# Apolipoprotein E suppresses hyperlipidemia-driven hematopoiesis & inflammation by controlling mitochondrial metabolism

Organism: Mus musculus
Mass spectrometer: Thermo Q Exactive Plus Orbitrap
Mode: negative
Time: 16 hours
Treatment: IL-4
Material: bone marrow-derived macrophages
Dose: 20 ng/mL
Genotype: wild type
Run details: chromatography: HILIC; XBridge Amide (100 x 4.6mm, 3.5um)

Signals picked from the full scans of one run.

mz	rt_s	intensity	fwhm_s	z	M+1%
459.0989	448	6.3e4	7	-	-
302.9284	450	5.7e4	34	-	-
75.0090	452	7.8e5	17	-	-
838.0147	452	1.3e5	45	-	-
840.0115	452	8.3e4	31	-	-
446.6537	452	6.2e4	26	-	-
694.6725	454	1.3e5	34	-	-
693.3408	454	8.2e4	41	-	-
500.9878	454	7.3e4	31	-	-
839.3456	454	6.8e4	27	-	-
497.6595	455	1.1e5	45	-	-
836.0176	455	9.4e4	22	-	-
496.9938	455	9.3e4	43	-	-
61.9865	455	7.9e4	17	-	-
199.9705	455	7.9e4	46	-	-
381.4882	455	7.1e4	16	-	-
426.9887	455	6.7e4	33	-	-
837.5143	455	6.5e4	17	1	65
61.9373	455	6.3e4	10	-	-
140.9761	457	1.2e6	48	-	-
142.9731	457	1.1e6	48	-	-
87.9730	457	8.5e5	50	-	-
193.9794	457	6.1e5	48	-	-
329.4834	457	2.5e5	45	-	-
328.4849	457	1.9e5	45	-	-
248.9797	457	1.6e5	45	-	-
696.0031	457	1.2e5	24	-	-
357.9821	457	1.0e5	39	-	-
463.9884	457	1.0e5	45	-	-
382.4869	457	9.6e4	19	-	-
836.6839	457	8.2e4	38	3	105
428.3201	457	8.1e4	24	-	-
517.9899	457	7.9e4	38	-	-
490.4900	457	7.8e4	31	-	-
353.9881	457	7.0e4	31	-	-
517.3243	457	6.8e4	29	-	-
692.6748	457	6.8e4	33	-	-
358.9807	457	6.6e4	41	-	-
89.9699	459	5.8e5	50	-	-
383.4855	459	9.1e4	33	-	-
551.9929	459	7.8e4	17	-	-
97.9650	459	7.1e4	17	-	-
61.9752	459	6.5e4	26	-	-
677.0047	459	6.3e4	26	-	-
458.1068	460	7.5e5	10	1	20
106.9229	460	1.4e5	46	-	-
246.9826	460	8.9e4	39	-	-
250.9765	460	8.5e4	43	-	-
427.6545	460	7.3e4	31	-	-
461.9916	460	7.1e4	33	3	44
225.9997	460	6.9e4	9	-	-
62.9854	460	6.2e4	24	-	-
63.9926	462	1.4e5	37	-	-
694.0063	462	1.1e5	43	-	-
327.4863	462	1.0e5	45	-	-
91.9670	462	9.6e4	46	-	-
515.9925	462	8.5e4	41	-	-
128.0894	462	7.7e4	19	-	-
125.9466	464	1.8e5	48	-	-
498.9908	464	1.7e5	43	-	-
108.9199	464	1.4e5	45	-	-
695.3375	464	1.3e5	34	-	-
195.9764	465	7.9e5	48	-	-
197.9735	465	3.9e5	48	-	-
144.9702	465	3.4e5	48	-	-
330.4819	465	2.1e5	45	-	-
123.9495	465	2.0e5	48	-	-
356.9837	465	1.9e5	43	-	-
355.9852	465	1.8e5	41	-	-
462.9900	465	1.8e5	33	-	-
354.9866	465	1.6e5	41	-	-
498.3252	465	1.6e5	36	-	-
301.9831	465	1.4e5	39	-	-
331.4804	465	1.2e5	46	-	-
409.9869	465	1.2e5	43	-	-
303.9803	465	1.2e5	39	-	-
464.9869	465	1.2e5	33	-	-
838.6807	465	1.0e5	22	-	-
489.4914	465	9.7e4	33	-	-
696.6693	465	8.5e4	33	-	-
407.9897	465	7.5e4	22	-	-
127.9437	465	6.8e4	43	-	-
491.4879	465	6.7e4	29	-	-
839.0125	465	6.1e4	27	-	-
551.3284	465	5.8e4	31	-	-
74.9404	467	9.7e5	26	-	-
499.6566	467	1.7e5	33	-	-
460.9933	467	8.4e4	39	-	-
198.9546	469	9.0e5	12	-	-
124.9916	469	3.7e5	7	-	-
128.0395	469	2.4e5	17	-	-
128.0316	469	2.2e5	14	-	-
128.1868	469	1.8e5	5	-	-
138.8604	469	1.7e5	35	-	-
236.9283	469	1.1e5	7	-	-
252.9419	471	1.4e6	8	-	-
215.0677	471	1.2e6	7	-	-
177.0772	471	9.1e5	7	-	-
369.0690	471	8.1e5	7	-	-
144.8699	471	7.6e5	13	-	-
330.9194	471	6.9e5	8	-	-
191.0927	471	6.0e5	8	-	-
254.9388	471	5.8e5	10	-	-
166.0092	471	5.8e5	24	-	-
167.9894	471	5.5e5	7	-	-
173.0458	471	5.3e5	8	-	-
176.9615	471	5.2e5	7	-	-
237.0052	471	5.2e5	7	-	-
112.9857	471	5.1e5	29	-	-
145.0620	471	4.7e5	20	-	-
333.0921	471	4.6e5	7	-	-
229.1348	471	4.0e5	8	-	-
173.9682	471	3.8e5	12	-	-
289.1019	471	3.8e5	5	-	-
312.9086	471	3.7e5	7	-	-
219.0877	471	3.3e5	8	-	-
251.9455	471	3.0e5	7	-	-
234.9312	471	2.9e5	13	-	-
229.1445	471	2.8e5	8	-	-
253.9419	471	2.6e5	8	-	-
171.0779	471	2.5e5	8	-	-
197.9583	471	2.3e5	10	-	-
169.9865	471	2.1e5	7	-	-
319.2414	471	1.9e5	17	-	-
174.0410	471	1.8e5	18	-	-
239.1292	471	1.6e5	51	-	-
195.0432	471	1.3e5	12	-	-
387.0796	472	1.4e6	8	1	17
89.0211	472	1.3e6	10	-	-
315.1250	472	1.3e6	7	-	-
157.0508	472	1.3e6	18	-	-
210.9319	472	1.3e6	8	-	-
114.0245	472	1.1e6	10	-	-
259.1189	472	1.1e6	8	-	-
136.8633	472	1.0e6	35	-	-
175.0614	472	9.8e5	26	-	-
249.0788	472	9.8e5	7	-	-
257.1398	472	9.5e5	7	-	-
189.0770	472	9.5e5	8	-	-
190.0722	472	9.1e5	7	-	-
201.0578	472	9.1e5	5	-	-
187.0610	472	8.5e5	10	-	-
146.8669	472	8.4e5	10	-	-
211.0285	472	8.2e5	7	-	-
273.1344	472	8.1e5	7	-	-
92.0346	472	7.7e5	15	-	-
243.1239	472	7.2e5	7	-	-
245.1033	472	7.1e5	7	-	-
229.1083	472	7.1e5	7	-	-
203.0929	472	7.0e5	7	-	-
217.0719	472	7.0e5	8	-	-
271.1553	472	7.0e5	7	-	-
251.1059	472	6.3e5	7	-	-
276.9783	472	6.2e5	8	-	-
166.8355	472	6.2e5	8	-	-
161.0823	472	6.1e5	8	-	-
321.0818	472	5.9e5	7	-	-
234.0489	472	5.7e5	7	-	-
257.1032	472	5.6e5	7	-	-
169.0623	472	5.6e5	7	-	-
83.0255	472	5.4e5	46	-	-
146.0823	472	5.4e5	7	-	-
314.9828	472	5.4e5	8	-	-
223.0091	472	5.0e5	8	-	-
73.0297	472	5.0e5	68	-	-
269.9795	472	5.0e5	7	-	-
177.0408	472	4.7e5	8	-	-
166.0642	472	4.6e5	10	-	-
250.9819	472	4.6e5	8	-	-
331.0337	472	4.5e5	7	-	-
271.1188	472	4.5e5	8	-	-
185.0228	472	4.5e5	12	-	-
159.0301	472	4.4e5	7	-	-
267.0545	472	4.2e5	8	-	-
205.1083	472	4.2e5	8	-	-
217.1084	472	4.2e5	8	-	-
175.0979	472	4.2e5	8	-	-
102.0197	472	4.0e5	51	-	-
259.1554	472	4.0e5	7	-	-
210.0126	472	3.7e5	7	-	-
148.9912	472	3.7e5	8	-	-
209.9345	472	3.6e5	7	-	-
133.0315	472	3.6e5	7	-	-
245.1396	472	3.5e5	8	-	-
343.0897	472	3.5e5	15	-	-
287.9898	472	3.4e5	5	-	-
129.0922	472	3.3e5	7	-	-
175.0421	472	3.1e5	10	-	-
244.0999	472	3.0e5	7	-	-
231.1238	472	3.0e5	8	-	-
188.0928	472	2.5e5	5	-	-
168.8323	472	2.4e5	7	-	-
278.9752	472	2.3e5	8	-	-
148.8640	472	2.3e5	12	-	-
224.0104	472	2.3e5	8	-	-
227.0926	472	2.2e5	10	-	-
241.1085	472	2.2e5	10	-	-
199.0978	472	2.2e5	16	-	-
289.1296	472	2.2e5	23	-	-
287.1138	472	2.0e5	23	-	-
168.0614	472	2.0e5	5	-	-
269.0702	472	1.9e5	18	-	-
303.1454	472	1.9e5	18	-	-
139.0169	472	1.9e5	8	-	-
129.0326	472	1.8e5	13	-	-
192.0668	472	1.8e5	22	-	-
227.1291	472	1.7e5	13	-	-
255.1240	472	1.7e5	12	-	-
170.0463	472	1.7e5	25	-	-
160.9357	472	1.6e5	38	-	-
99.0087	472	1.6e5	28	-	-
204.0435	472	1.6e5	23	-	-
233.1034	472	1.5e5	16	-	-
408.1242	472	1.5e5	15	-	-
126.0311	472	1.5e5	54	-	-
422.1404	472	1.4e5	7	-	-
156.0436	472	1.3e5	5	-	-
128.0728	472	1.2e5	40	-	-
143.0465	472	1.2e5	10	-	-
127.0766	472	1.0e5	50	-	-
88.9937	474	1.2e6	13	-	-
223.0612	474	1.2e6	7	-	-
158.0825	474	1.1e6	20	-	-
142.0511	474	9.2e5	55	-	-
115.0766	474	6.7e5	7	-	-
152.9367	474	5.7e5	18	-	-
96.9221	474	5.1e5	15	-	-
129.0196	474	4.8e5	27	-	-
154.9340	474	4.4e5	16	-	-
149.0458	474	3.8e5	10	-	-
185.0461	474	3.4e5	7	-	-
128.0405	474	2.8e5	23	-	-
213.0770	474	2.4e5	7	-	-
119.9471	474	2.3e5	15	-	-
115.0038	474	2.2e5	24	-	-
127.0150	474	2.0e5	54	-	-
197.0224	474	2.0e5	16	-	-
209.0589	474	1.9e5	10	-	-
166.0277	474	1.9e5	8	-	-
128.0104	474	1.9e5	40	-	-
161.8425	474	1.9e5	16	-	-
442.1121	474	1.8e5	20	-	-
194.0590	474	1.3e5	10	-	-
127.9807	474	1.3e5	18	-	-
291.2101	474	1.2e5	13	-	-
103.0038	474	1.0e5	33	-	-
179.0564	475	1.2e6	7	-	-
201.0772	475	7.9e5	10	-	-
198.9250	475	6.1e5	7	-	-
252.9797	475	5.5e5	7	-	-
222.9694	475	5.4e5	8	-	-
170.9114	475	4.8e5	18	-	-
187.3092	475	4.8e5	7	-	-
112.8960	475	4.7e5	16	-	-
216.0879	475	4.5e5	13	-	-
200.9219	475	3.7e5	5	-	-
184.9445	475	3.6e5	10	-	-
182.9474	475	3.5e5	10	-	-
186.0374	475	3.4e5	10	-	-
186.7772	475	3.3e5	8	-	-
99.0451	475	2.9e5	10	-	-
89.4156	475	2.7e5	12	-	-
89.4167	475	2.6e5	12	-	-
237.0024	475	2.5e5	7	-	-
186.9232	475	2.2e5	10	-	-
122.0249	475	2.1e5	51	-	-
85.0048	475	2.1e5	45	-	-
131.9570	475	1.9e5	35	-	-
213.0048	475	1.8e5	10	-	-
159.8453	475	1.8e5	12	-	-
152.8840	475	1.8e5	23	-	-
287.0584	475	1.8e5	7	-	-
150.8869	475	1.4e5	20	-	-
166.8607	475	1.3e5	23	-	-
95.9907	475	1.3e5	27	-	-
135.9211	475	1.3e5	18	-	-
112.9994	475	1.2e5	22	-	-
89.0154	477	1.3e6	7	-	-
187.0491	477	1.3e6	10	-	-
89.0349	477	1.2e6	8	-	-
171.0275	477	8.6e5	15	-	-
148.9802	477	8.3e5	7	-	-
89.0480	477	7.5e5	13	-	-
157.0621	477	6.6e5	10	-	-
89.0198	477	5.8e5	12	-	-
89.0141	477	5.5e5	10	-	-
164.9546	477	4.9e5	8	-	-
187.0018	477	3.7e5	12	-	-
247.0137	477	2.9e5	8	-	-
217.0119	477	2.4e5	8	-	-
156.0668	477	2.2e5	46	-	-
199.0380	477	2.1e5	7	-	-
261.0469	477	1.8e5	8	-	-
88.6346	477	1.7e5	8	-	-
371.1054	477	1.4e5	21	-	-
89.0470	479	1.1e6	12	-	-
82.9723	479	7.4e5	12	-	-
243.9683	479	4.9e5	10	-	-
165.0251	479	3.3e5	7	-	-
111.0201	479	3.1e5	69	-	-
187.0723	479	3.0e5	18	-	-
231.0683	479	2.7e5	12	-	-
172.0983	479	2.6e5	30	-	-
165.2400	479	2.6e5	10	-	-
77.0397	479	2.4e5	7	-	-
165.0751	479	2.3e5	7	-	-
206.9918	479	2.2e5	8	-	-
149.9947	479	1.3e5	18	-	-
138.0198	479	1.2e5	15	-	-
127.9963	479	1.0e5	28	-	-
131.0845	479	9.6e4	10	-	-
89.0280	480	1.3e6	13	-	-
150.0232	480	1.1e6	8	-	-
132.9004	480	7.5e5	28	-	-
168.9144	480	6.6e5	20	-	-
105.0193	480	4.6e5	35	-	-
147.0302	480	2.4e5	20	-	-
231.0362	480	2.1e5	12	-	-
252.0646	480	2.0e5	10	-	-
202.9876	480	1.8e5	8	-	-
138.8903	480	1.5e5	21	-	-
162.0233	480	1.3e5	7	-	-
86.0253	480	1.1e5	26	-	-
256.0596	482	1.2e6	12	-	-
146.0461	482	1.2e6	12	-	-
164.8363	482	8.2e5	12	-	-
172.0618	482	6.8e5	10	-	-
201.8022	482	6.3e5	15	-	-
167.8346	482	6.2e5	18	-	-
117.0559	482	5.0e5	49	-	-
173.1185	482	4.4e5	69	-	-
258.0567	482	4.4e5	10	-	-
194.9558	482	4.3e5	18	-	-
188.0566	482	4.2e5	8	-	-
156.0304	482	3.5e5	8	-	-
142.9754	482	3.5e5	10	-	-
193.8158	482	3.4e5	15	-	-
237.0552	482	3.3e5	7	-	-
154.8689	482	3.1e5	10	-	-
217.0526	482	3.0e5	7	-	-
157.8628	482	2.6e5	13	-	-
191.0564	482	2.5e5	25	-	-
168.8364	482	2.2e5	12	-	-
182.0462	482	2.1e5	7	-	-
253.0389	482	2.1e5	23	-	-
186.0774	482	2.0e5	21	-	-
172.8307	482	1.9e5	10	-	-
156.8661	482	1.9e5	13	-	-
102.9568	482	1.5e5	8	-	-
271.0411	482	1.5e5	26	-	-
151.8744	482	1.5e5	10	-	-
126.0562	482	1.5e5	46	-	-
158.0460	482	1.5e5	23	-	-
301.1297	482	1.5e5	12	-	-
245.0668	482	1.5e5	12	-	-
174.0774	482	1.3e5	20	-	-
110.0249	482	1.3e5	43	-	-
128.0316	482	1.2e5	20	-	-
315.1454	482	1.1e5	7	-	-
277.0964	482	9.7e4	13	-	-
278.9118	482	8.1e4	7	-	-
192.9588	484	1.4e6	13	-	-
132.9545	484	1.1e6	40	-	-
260.0722	484	6.8e5	10	-	-
257.8195	484	6.0e5	20	-	-
176.9813	484	5.4e5	17	-	-
194.9061	484	4.4e5	23	-	-
131.0715	484	4.4e5	49	-	-
275.0361	484	3.8e5	26	-	-
74.0249	484	3.7e5	63	-	-
205.0719	484	3.5e5	8	-	-
170.8336	484	3.3e5	12	-	-
163.0614	484	3.0e5	12	-	-
98.0247	484	2.9e5	43	-	-
178.9785	484	2.6e5	13	-	-
172.8426	484	2.5e5	7	-	-
180.0437	484	2.5e5	12	-	-
196.0730	484	2.2e5	13	-	-
224.0333	484	2.1e5	8	-	-
281.0339	484	2.1e5	20	-	-
174.8399	484	2.1e5	7	-	-
190.9707	484	1.8e5	33	-	-
273.0567	484	1.8e5	13	-	-
118.0511	484	1.6e5	55	-	-
158.8470	484	1.5e5	8	-	-
275.1137	484	1.4e5	31	-	-
319.0080	484	1.3e5	23	-	-
216.1323	484	1.3e5	17	-	-
299.8666	484	1.1e5	18	-	-
286.9122	484	1.1e5	10	-	-
188.0931	484	1.1e5	8	-	-
267.0182	484	9.6e4	12	-	-
171.8316	484	7.9e4	7	-	-
114.0198	484	7.3e4	40	-	-
175.0015	485	8.9e5	33	-	-
255.8224	485	5.6e5	23	-	-
184.0207	485	5.3e5	15	-	-
211.0285	485	4.5e5	13	-	-
243.0276	485	4.0e5	45	1	19
151.0614	485	3.4e5	15	-	-
